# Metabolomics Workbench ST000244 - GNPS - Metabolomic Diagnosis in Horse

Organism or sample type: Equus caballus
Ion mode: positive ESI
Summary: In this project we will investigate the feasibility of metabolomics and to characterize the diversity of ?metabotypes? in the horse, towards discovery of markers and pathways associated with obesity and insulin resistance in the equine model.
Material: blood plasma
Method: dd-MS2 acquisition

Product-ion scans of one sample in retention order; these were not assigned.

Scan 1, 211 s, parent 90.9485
56.9658 / 100, 60.9587 / 5, 72.0816 / 3, 72.9380 / 10, 79.0186 / 7, 88.0240 / 10, 90.9484 / 6

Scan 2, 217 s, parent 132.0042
56.9658 / 7, 72.9379 / 100, 84.9604 / 29, 86.0971 / 80, 90.9484 / 65, 102.9708 / 6, 105.0039 / 4, 108.9588 / 22, 113.9642 / 36, 122.0197 / 4

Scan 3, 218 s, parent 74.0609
56.0504 / 38, 56.9429 / 11, 56.9656 / 93, 57.0343 / 32, 58.0296 / 11, 74.0608 / 100

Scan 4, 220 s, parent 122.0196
56.9657 / 12, 84.9604 / 100, 86.9934 / 3, 97.0082 / 9, 102.9708 / 25, 105.0038 / 12, 122.0196 / 31

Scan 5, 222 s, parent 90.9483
56.9657 / 100, 60.9586 / 6, 72.0816 / 4, 72.9379 / 9, 79.0185 / 6, 88.0239 / 10, 90.9483 / 8

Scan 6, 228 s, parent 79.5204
56.9657 / 100, 58.5055 / 5, 67.5108 / 29, 76.5160 / 42

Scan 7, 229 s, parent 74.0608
55.0550 / 5, 55.9352 / 6, 56.0504 / 25, 56.9429 / 13, 56.9656 / 100, 57.0344 / 24, 58.0295 / 6, 74.0607 / 89

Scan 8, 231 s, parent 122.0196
56.9657 / 11, 84.9604 / 100, 86.9935 / 3, 97.0082 / 8, 102.9708 / 24, 105.0038 / 12, 122.0196 / 31

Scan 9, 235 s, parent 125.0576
56.9657 / 11, 84.9605 / 100, 88.9533 / 10, 97.0083 / 30, 102.9709 / 22, 120.9813 / 9

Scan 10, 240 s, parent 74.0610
55.0554 / 3, 55.9354 / 5, 56.0505 / 31, 56.9433 / 12, 56.9658 / 100, 57.0345 / 19, 57.0458 / 3, 58.0298 / 4, 74.0610 / 95

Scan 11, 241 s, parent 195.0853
83.0224 / 27, 84.1152 / 4, 84.9604 / 19, 92.0477 / 6, 154.9415 / 7, 172.9524 / 46, 176.9806 / 100, 177.9803 / 9, 190.9632 / 22, 195.0852 / 32

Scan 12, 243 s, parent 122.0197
56.9657 / 12, 84.9604 / 100, 97.0082 / 7, 102.9708 / 25, 105.0038 / 12, 122.0196 / 29

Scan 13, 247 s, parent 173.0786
56.9656 / 3, 84.9604 / 10, 90.9036 / 3, 102.9705 / 3, 131.9507 / 3, 149.9404 / 10, 149.9617 / 7, 154.9418 / 11, 155.9742 / 3, 173.0787 / 100

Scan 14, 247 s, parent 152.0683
56.9656 / 15, 84.9604 / 11, 88.9531 / 28, 92.9010 / 13, 97.0082 / 100, 105.0037 / 10, 106.9926 / 13, 125.0029 / 71, 128.9788 / 21, 137.9836 / 54

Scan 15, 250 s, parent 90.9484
56.9657 / 100, 60.9586 / 4, 72.0816 / 3, 72.9379 / 10, 79.0186 / 8, 88.0239 / 9, 90.9484 / 8

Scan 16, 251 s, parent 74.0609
55.0553 / 4, 55.9352 / 4, 56.0504 / 27, 56.9431 / 14, 56.9657 / 100, 57.0344 / 30, 57.0457 / 4, 58.0296 / 7, 71.6213 / 3, 74.0609 / 96

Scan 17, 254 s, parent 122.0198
56.9658 / 12, 84.9605 / 100, 86.9934 / 3, 97.0083 / 9, 102.9709 / 25, 105.0039 / 12, 122.0198 / 28

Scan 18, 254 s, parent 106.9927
56.9657 / 7, 60.9586 / 39, 71.9300 / 5, 79.0550 / 17, 88.9534 / 100, 97.0083 / 73

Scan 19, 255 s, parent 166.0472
84.9602 / 100, 88.9531 / 3, 90.9483 / 3, 102.9705 / 28, 120.9809 / 12, 148.9755 / 4

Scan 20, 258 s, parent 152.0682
84.9605 / 13, 88.9531 / 32, 92.9010 / 15, 97.0081 / 100, 105.0039 / 12, 106.9926 / 16, 125.0029 / 73, 128.9787 / 27, 137.9836 / 42, 152.0695 / 6

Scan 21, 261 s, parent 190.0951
81.0316 / 26, 84.9604 / 100, 102.9708 / 32, 120.9811 / 14, 132.0533 / 36, 133.0375 / 15, 143.9972 / 17, 172.0845 / 87, 172.9527 / 73, 190.0953 / 78

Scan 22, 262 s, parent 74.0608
55.9353 / 6, 56.0504 / 37, 56.9431 / 16, 56.9657 / 100, 57.0344 / 27, 58.0296 / 13, 74.0609 / 86

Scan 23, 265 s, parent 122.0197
56.9657 / 12, 84.9604 / 100, 86.9934 / 3, 97.0082 / 8, 102.9708 / 25, 105.0038 / 11, 122.0196 / 25

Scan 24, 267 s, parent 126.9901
56.9657 / 14, 84.9605 / 95, 97.0083 / 38, 99.0039 / 100, 100.0250 / 9, 102.9709 / 25, 105.0039 / 13, 118.0355 / 9, 120.9813 / 10, 123.0145 / 6

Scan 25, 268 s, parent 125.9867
56.9658 / 12, 78.9978 / 4, 84.9605 / 100, 88.9536 / 5, 97.0084 / 23, 99.0040 / 40, 102.9710 / 18, 120.9815 / 3

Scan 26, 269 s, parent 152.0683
56.9657 / 7, 84.9605 / 13, 88.9531 / 25, 97.0081 / 100, 105.0038 / 16, 106.9924 / 14, 125.0027 / 78, 128.9782 / 22, 137.9839 / 56, 152.0688 / 17

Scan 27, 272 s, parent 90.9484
56.9657 / 100, 60.9586 / 5, 72.9380 / 10, 79.0186 / 7, 88.0239 / 9, 90.9484 / 7

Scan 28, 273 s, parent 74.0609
55.0551 / 6, 55.9351 / 12, 56.0504 / 28, 56.9431 / 15, 56.9657 / 100, 57.0343 / 26, 57.0457 / 4, 58.0296 / 8, 74.0608 / 99

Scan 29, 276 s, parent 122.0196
56.9657 / 12, 84.9604 / 100, 97.0081 / 7, 102.9708 / 25, 105.0038 / 12, 122.0196 / 26

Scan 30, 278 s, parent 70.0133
56.9658 / 100, 59.3336 / 5, 67.5107 / 35

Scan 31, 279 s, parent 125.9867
56.9657 / 11, 78.9978 / 5, 84.9604 / 100, 88.9535 / 4, 97.0082 / 24, 99.0039 / 41, 102.9708 / 13

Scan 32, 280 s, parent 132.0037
56.9656 / 6, 72.9379 / 100, 84.9604 / 32, 86.0971 / 44, 90.9483 / 69, 102.9709 / 9, 105.0037 / 7, 108.9587 / 19, 113.9640 / 42, 122.0197 / 5

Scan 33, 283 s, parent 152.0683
88.9532 / 24, 92.9010 / 13, 92.9504 / 10, 97.0081 / 100, 106.9638 / 12, 106.9926 / 14, 125.0029 / 67, 128.9786 / 23, 137.9839 / 47, 152.0696 / 11

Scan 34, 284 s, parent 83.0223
55.0185 / 8, 55.0550 / 55, 56.0503 / 100

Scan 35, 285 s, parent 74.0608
55.0550 / 7, 55.9352 / 5, 56.0503 / 19, 56.9431 / 14, 56.9657 / 100, 57.0343 / 25, 57.0456 / 5, 58.0295 / 5, 74.0607 / 84

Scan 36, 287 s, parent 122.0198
56.9657 / 13, 84.9605 / 100, 85.9638 / 3, 97.0083 / 7, 102.9709 / 26, 105.0039 / 12, 122.0197 / 27

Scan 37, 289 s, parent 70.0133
55.8056 / 5, 56.9656 / 100, 60.8408 / 4, 67.5106 / 37

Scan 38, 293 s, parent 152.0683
56.9656 / 10, 88.9533 / 32, 92.9010 / 17, 97.0083 / 100, 105.0039 / 14, 106.9926 / 11, 125.0030 / 72, 128.9785 / 10, 137.9839 / 49, 146.9896 / 9

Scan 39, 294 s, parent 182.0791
56.9657 / 8, 72.9379 / 11, 84.9605 / 16, 90.9483 / 18, 113.9642 / 100, 131.9746 / 82, 136.9531 / 13, 141.9590 / 16, 159.9695 / 30, 182.0792 / 52

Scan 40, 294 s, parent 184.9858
84.9604 / 62, 102.9709 / 18, 113.9642 / 10, 114.9567 / 11, 116.9725 / 34, 117.9802 / 100, 132.9674 / 16, 133.9749 / 10, 161.9697 / 12, 174.9856 / 14

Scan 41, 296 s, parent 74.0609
55.0551 / 7, 55.9352 / 13, 56.0504 / 21, 56.9431 / 14, 56.9657 / 100, 57.0345 / 26, 57.0459 / 4, 58.0295 / 13, 74.0609 / 82

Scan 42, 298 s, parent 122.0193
56.9656 / 12, 84.9602 / 100, 97.0079 / 7, 102.9706 / 26, 105.0036 / 11, 122.0193 / 24

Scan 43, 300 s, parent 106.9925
56.9657 / 14, 60.9586 / 46, 71.9301 / 5, 78.9976 / 3, 79.0549 / 11, 87.9942 / 3, 88.9534 / 100, 88.9910 / 7, 97.0082 / 61

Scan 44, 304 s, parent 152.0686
84.9603 / 10, 88.9532 / 27, 92.9012 / 12, 97.0083 / 100, 106.9636 / 5, 106.9926 / 12, 125.0029 / 73, 128.9789 / 17, 137.9838 / 57, 152.0692 / 5

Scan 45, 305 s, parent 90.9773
56.9657 / 100, 60.9586 / 5, 72.0816 / 3, 72.9379 / 11, 79.0186 / 8, 88.0239 / 10

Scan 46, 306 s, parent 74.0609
55.0551 / 16, 56.0503 / 27, 56.9430 / 14, 56.9657 / 100, 57.0344 / 21, 57.2642 / 3, 58.0296 / 4, 74.0608 / 83

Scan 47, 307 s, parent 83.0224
55.0552 / 72, 56.0503 / 100, 62.0918 / 7, 64.9555 / 10

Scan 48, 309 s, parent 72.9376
55.0552 / 100, 57.0583 / 4

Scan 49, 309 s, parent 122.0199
56.9658 / 12, 84.9606 / 100, 85.9639 / 3, 97.0084 / 7, 102.9710 / 24, 105.0040 / 13, 122.0199 / 24

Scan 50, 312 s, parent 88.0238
56.9657 / 100, 79.0186 / 4, 88.0238 / 10

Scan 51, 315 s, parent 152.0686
56.9657 / 10, 88.9533 / 36, 92.9012 / 14, 92.9498 / 9, 97.0084 / 100, 105.0041 / 12, 106.9928 / 16, 125.0031 / 69, 128.9792 / 20, 137.9839 / 49

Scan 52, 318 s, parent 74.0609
55.0551 / 11, 55.9353 / 6, 56.0503 / 28, 56.9430 / 20, 56.9656 / 100, 57.0343 / 19, 57.0456 / 5, 58.0297 / 7, 59.0738 / 3, 74.0608 / 80

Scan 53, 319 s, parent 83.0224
55.0551 / 62, 56.0504 / 100, 64.9555 / 47

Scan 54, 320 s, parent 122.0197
56.9657 / 12, 84.9605 / 100, 97.0083 / 8, 102.9709 / 25, 105.0039 / 12, 122.0197 / 24

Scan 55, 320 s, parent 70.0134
56.9658 / 100, 59.1793 / 5, 67.5108 / 30, 68.4260 / 5

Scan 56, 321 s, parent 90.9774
56.9658 / 100, 60.9587 / 5, 72.0816 / 3, 72.9381 / 11, 79.0187 / 7, 88.0240 / 11

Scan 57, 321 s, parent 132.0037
56.9656 / 7, 72.9379 / 100, 84.9603 / 36, 86.0971 / 31, 90.9482 / 64, 102.9708 / 8, 105.0038 / 6, 108.9587 / 23, 113.9640 / 38, 122.0195 / 5

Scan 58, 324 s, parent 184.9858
84.9605 / 50, 102.9707 / 11, 114.9569 / 11, 115.9643 / 8, 116.9725 / 31, 117.9802 / 100, 132.9674 / 15, 139.9879 / 4, 161.9701 / 11, 174.9852 / 10

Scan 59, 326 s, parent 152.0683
88.9531 / 36, 92.9008 / 19, 97.0083 / 100, 105.0038 / 17, 106.9925 / 15, 124.0761 / 16, 125.0029 / 80, 128.9788 / 25, 137.9840 / 48, 152.0702 / 18

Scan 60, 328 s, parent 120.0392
55.0552 / 3, 56.9657 / 14, 84.9604 / 100, 102.9708 / 25

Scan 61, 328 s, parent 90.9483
56.9657 / 100, 60.9586 / 4, 72.0815 / 3, 72.9379 / 7, 79.0186 / 7, 88.0238 / 10, 90.9483 / 4

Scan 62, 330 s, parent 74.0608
55.0550 / 5, 55.9351 / 4, 56.0504 / 24, 56.9431 / 10, 56.9657 / 100, 57.0344 / 18, 57.0455 / 4, 58.0295 / 5, 74.0608 / 68

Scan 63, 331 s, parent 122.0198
56.9658 / 13, 84.9605 / 100, 97.0083 / 13, 102.9709 / 26, 105.0040 / 14, 122.0198 / 40

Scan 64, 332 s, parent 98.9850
56.9656 / 100, 57.0455 / 4, 60.9873 / 5, 72.0451 / 3, 78.9976 / 12, 79.0185 / 17, 88.0237 / 30, 97.0081 / 62, 97.0290 / 4, 98.9846 / 100

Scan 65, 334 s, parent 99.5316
56.9657 / 100, 57.0456 / 4, 72.0450 / 3, 78.9978 / 9, 79.0186 / 18, 88.0238 / 38, 97.0081 / 35, 97.0288 / 5

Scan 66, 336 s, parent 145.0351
56.9656 / 5, 84.9603 / 100, 99.0038 / 4, 102.9707 / 26, 116.9662 / 5, 120.9810 / 11, 122.0194 / 12, 128.0194 / 7

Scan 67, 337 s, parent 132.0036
56.9655 / 7, 72.9378 / 100, 84.9602 / 15, 86.0969 / 29, 90.9482 / 64, 99.0035 / 4, 102.9704 / 4, 108.9585 / 21, 113.9639 / 38, 122.0194 / 8

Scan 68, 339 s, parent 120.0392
56.9657 / 14, 84.9604 / 100, 97.0081 / 12, 102.9707 / 26

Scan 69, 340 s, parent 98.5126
56.9656 / 100, 57.0456 / 3, 78.9977 / 3, 79.0185 / 22, 87.0046 / 9, 88.0237 / 29, 97.0081 / 31

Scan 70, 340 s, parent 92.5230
56.9657 / 100, 58.9617 / 13, 60.9586 / 85, 64.9556 / 5, 71.0300 / 4, 84.9604 / 60, 90.0204 / 10

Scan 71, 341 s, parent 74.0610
55.0552 / 13, 56.0504 / 26, 56.9431 / 4, 56.9658 / 100, 57.0345 / 19, 58.0297 / 12, 74.0609 / 68

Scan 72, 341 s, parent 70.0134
56.9658 / 100, 67.5108 / 38

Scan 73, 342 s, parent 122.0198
56.9657 / 10, 78.9977 / 3, 79.0186 / 5, 84.9605 / 52, 88.0239 / 5, 97.0083 / 28, 99.0040 / 6, 102.9709 / 13, 105.0040 / 8, 122.0197 / 100

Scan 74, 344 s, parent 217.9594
80.9482 / 7, 154.9409 / 7, 172.9524 / 45, 176.9799 / 6, 188.9243 / 8, 190.9629 / 40, 194.9433 / 100, 199.9973 / 24, 212.9553 / 6, 217.9590 / 10

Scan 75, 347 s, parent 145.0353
56.9657 / 6, 84.9605 / 100, 97.0082 / 5, 102.9709 / 26, 120.9813 / 11, 122.0197 / 49, 128.0198 / 6

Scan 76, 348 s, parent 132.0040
72.9379 / 100, 84.9603 / 5, 86.0972 / 24, 90.9483 / 67, 99.0039 / 6, 108.9588 / 26, 113.9641 / 36, 122.0198 / 10

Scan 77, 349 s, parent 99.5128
56.9656 / 100, 79.0185 / 18, 87.0046 / 11, 88.0238 / 34, 96.0098 / 4, 97.0089 / 4, 97.0289 / 5

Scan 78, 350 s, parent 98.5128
56.9657 / 100, 72.9380 / 6, 79.0187 / 22, 87.0048 / 40, 88.0239 / 32, 90.9484 / 4, 96.0100 / 12, 97.0088 / 7

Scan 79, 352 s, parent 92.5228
56.9656 / 69, 58.9616 / 15, 60.9585 / 100, 64.9555 / 7, 71.0298 / 14, 80.0351 / 8, 81.0149 / 4, 84.9603 / 42, 90.0202 / 11

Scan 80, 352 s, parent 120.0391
55.0549 / 4, 56.9656 / 26, 78.9977 / 5, 79.0183 / 5, 84.9603 / 100, 88.0239 / 8, 97.0080 / 46, 102.9706 / 24

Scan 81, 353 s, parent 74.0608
55.0550 / 14, 55.9348 / 4, 56.0504 / 34, 56.9657 / 69, 57.0342 / 23, 57.0367 / 4, 57.0454 / 13, 58.0295 / 15, 59.5219 / 6, 74.0607 / 100

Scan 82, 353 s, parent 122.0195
56.9656 / 41, 78.9976 / 3, 79.0185 / 40, 84.9603 / 19, 88.0237 / 53, 97.0081 / 27, 97.0290 / 7, 99.0036 / 8, 102.9707 / 5, 122.0194 / 100

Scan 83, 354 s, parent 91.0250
56.9658 / 100, 79.0187 / 6, 88.0239 / 9

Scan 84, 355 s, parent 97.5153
56.9658 / 46, 72.9380 / 12, 77.0137 / 4, 77.9994 / 5, 79.0188 / 4, 86.0073 / 7, 87.0049 / 100, 88.0238 / 4, 90.9485 / 8, 96.0101 / 22

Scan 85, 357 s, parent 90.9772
56.9657 / 100, 79.0186 / 6, 88.0239 / 10

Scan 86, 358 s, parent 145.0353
56.9657 / 6, 84.9604 / 100, 97.0082 / 9, 102.9708 / 26, 120.9813 / 11, 122.0196 / 91, 128.0196 / 3

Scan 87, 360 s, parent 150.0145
90.9040 / 5, 97.0083 / 6, 99.0039 / 34, 100.0250 / 6, 118.0355 / 5, 122.0197 / 100, 125.9615 / 7, 128.0196 / 14, 132.0038 / 9, 150.0145 / 99

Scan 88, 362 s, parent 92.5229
56.9657 / 42, 58.9617 / 11, 59.9618 / 4, 60.9586 / 100, 71.0301 / 15, 80.0351 / 7, 81.0149 / 4, 84.9603 / 30, 90.0202 / 11

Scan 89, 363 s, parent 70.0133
56.9656 / 100, 59.5220 / 4, 67.5106 / 27

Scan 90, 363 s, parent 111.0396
56.9656 / 100, 79.0185 / 44, 86.0188 / 6, 87.0046 / 95, 88.0048 / 14, 88.0237 / 99, 96.0098 / 32, 97.0100 / 23, 97.0288 / 18, 98.0077 / 6

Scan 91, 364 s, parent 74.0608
55.0551 / 5, 56.0503 / 53, 56.9656 / 32, 57.0343 / 18, 57.0455 / 7, 58.0296 / 17, 59.5220 / 6, 68.5271 / 7, 71.0300 / 6, 74.0608 / 100

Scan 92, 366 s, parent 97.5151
56.9657 / 36, 72.9379 / 14, 77.9994 / 3, 86.0070 / 9, 87.0047 / 100, 90.9483 / 9, 96.0100 / 29

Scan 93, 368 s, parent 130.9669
72.9379 / 20, 87.0047 / 7, 90.9484 / 11, 97.0098 / 4, 103.0548 / 100, 104.0581 / 5, 108.9587 / 4, 113.9642 / 9

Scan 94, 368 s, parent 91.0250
56.9657 / 100, 79.0186 / 6, 88.0239 / 8

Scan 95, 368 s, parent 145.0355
56.9657 / 5, 84.9604 / 89, 97.0082 / 10, 102.9708 / 23, 120.9812 / 10, 122.0196 / 100

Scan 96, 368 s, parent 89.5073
56.9657 / 100, 79.0186 / 9, 87.0047 / 4

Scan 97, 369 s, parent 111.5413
56.9657 / 100, 77.0136 / 7, 79.0186 / 48, 86.0188 / 9, 87.0047 / 8, 88.0050 / 13, 88.0238 / 88, 97.0101 / 30, 97.0288 / 10, 98.0079 / 11

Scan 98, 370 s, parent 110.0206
56.9657 / 25, 72.9379 / 4, 79.0187 / 13, 87.0048 / 100, 88.0049 / 4, 88.0238 / 25, 96.0100 / 27, 97.0101 / 6, 97.0290 / 4

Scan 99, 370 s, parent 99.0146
56.9657 / 100, 72.9380 / 9, 79.0187 / 21, 87.0048 / 38, 88.0239 / 29, 90.9483 / 4, 96.0100 / 14, 97.0100 / 5, 97.0291 / 5

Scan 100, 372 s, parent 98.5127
56.9657 / 100, 72.9379 / 12, 79.0186 / 15, 87.0047 / 79, 88.0238 / 28, 90.9484 / 6, 96.0100 / 23, 97.0101 / 5
